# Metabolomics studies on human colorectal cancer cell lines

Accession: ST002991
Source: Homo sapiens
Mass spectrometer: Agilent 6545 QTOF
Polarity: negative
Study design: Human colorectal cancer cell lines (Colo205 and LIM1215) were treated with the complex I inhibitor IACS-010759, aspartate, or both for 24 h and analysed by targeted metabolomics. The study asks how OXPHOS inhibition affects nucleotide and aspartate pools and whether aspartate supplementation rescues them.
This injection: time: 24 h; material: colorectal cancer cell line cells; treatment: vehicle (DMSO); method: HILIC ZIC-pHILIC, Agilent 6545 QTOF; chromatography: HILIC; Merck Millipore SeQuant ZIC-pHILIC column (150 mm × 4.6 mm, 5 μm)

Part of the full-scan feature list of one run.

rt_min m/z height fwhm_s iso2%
18.67 163.025 3.3e3 19 -
18.68 337.925 3.0e3 113 -
18.68 331.000 2.1e3 4 -
18.69 135.019 5.5e3 19 -
18.69 330.979 4.5e3 124 -
18.69 1054.012 2.5e3 20 -
18.69 72.994 2.0e3 28 -
18.70 120.053 4.6e3 9 -
18.70 400.889 3.5e3 8 -
18.70 237.006 2.2e3 22 -
18.76 236.988 4.1e3 20 -
18.76 155.012 2.3e3 17 -
18.77 154.995 3.9e3 26 -
18.77 336.920 1.9e3 12 -
18.79 281.002 2.3e3 6 -
18.79 603.987 2.2e3 14 -
18.80 87.009 2.8e3 19 -
18.80 135.033 2.4e3 20 -
18.81 116.007 4.3e3 22 -
18.81 400.890 2.8e3 30 -
18.81 116.021 2.5e3 22 -
18.81 403.017 1.8e3 14 -
18.83 402.994 2.8e3 22 -
18.84 234.924 4.0e3 8 -
18.84 100.999 1.8e3 89 -
18.86 188.955 5.2e3 32 -
18.90 245.917 2.3e3 18 -
18.92 257.928 2.8e3 7 -
18.93 587.027 2.7e3 20 -
18.93 742.063 1.9e3 18 -
18.94 242.979 2.3e3 87 -
18.94 335.900 1.9e3 20 -
18.95 193.035 2.7e3 31 -
18.96 259.921 2.5e3 60 -
18.97 120.053 3.9e3 16 -
18.98 331.001 2.5e3 22 -
18.99 435.082 2.2e3 118 -
19.02 115.921 4.2e3 138 -
19.02 560.899 4.1e3 19 -
19.03 234.939 2.9e3 5 -
19.03 189.047 2.4e3 9 -
19.04 174.971 5.2e3 18 -
19.05 302.927 2.4e3 47 -
19.05 336.919 2.0e3 20 -
19.07 456.833 2.0e3 39 -
19.08 231.005 2.2e3 44 -
19.10 603.985 2.2e3 11 -
19.11 233.942 3.8e3 66 -
19.12 128.035 2.2e3 120 -
19.13 100.934 3.3e3 43 -
19.13 189.051 2.8e3 21 -
19.13 306.094 2.0e3 10 -
19.14 241.965 2.2e3 52 -
19.15 417.095 2.9e3 16 -
19.17 131.007 2.2e3 12 -
19.19 144.991 1.8e3 33 -
19.20 257.926 3.0e3 23 -
19.21 156.947 6.1e3 59 -
19.21 293.890 2.4e3 50 -
19.22 95.993 6.0e3 197 -
19.23 259.041 3.1e3 20 -
19.23 163.988 2.1e3 33 -
19.24 173.974 7.6e3 70 -
19.24 194.939 3.5e3 55 -
19.25 391.907 2.3e3 41 -
19.26 259.022 5.9e3 20 -
19.26 416.840 2.1e3 66 -
19.26 313.951 2.0e3 18 -
19.28 440.131 4.0e3 17 -
19.28 352.097 3.7e3 21 -
19.28 103.004 2.2e3 80 -
19.28 440.156 2.1e3 6 -
19.30 444.996 2.2e3 7 -
19.30 111.001 2.1e3 116 -
19.30 196.903 2.1e3 30 -
19.31 292.911 4.9e3 61 -
19.31 238.979 3.5e3 66 -
19.31 425.079 3.5e3 18 -
19.31 234.940 3.1e3 9 -
19.32 417.096 3.3e3 7 -
19.32 370.867 1.9e3 51 -
19.33 214.914 2.6e3 63 -
19.33 425.103 2.1e3 17 -
19.34 394.997 2.6e3 50 -
19.34 331.001 2.3e3 28 -
19.35 603.987 2.0e3 9 -
19.38 220.935 1.9e3 19 -
19.38 956.970 1.8e3 183 -
19.39 194.906 2.6e3 57 -
19.39 418.074 1.8e3 30 -
19.40 156.945 6.5e3 27 -
19.40 435.083 2.1e3 82 -
19.40 562.897 2.0e3 11 -
19.41 292.891 8.4e3 59 -
19.41 313.951 2.2e3 24 -
19.41 311.167 2.0e3 74 -
19.41 257.940 1.9e3 5 -
19.42 257.924 2.4e3 5 -
19.42 197.975 2.3e3 158 -
19.42 744.081 2.0e3 21 -
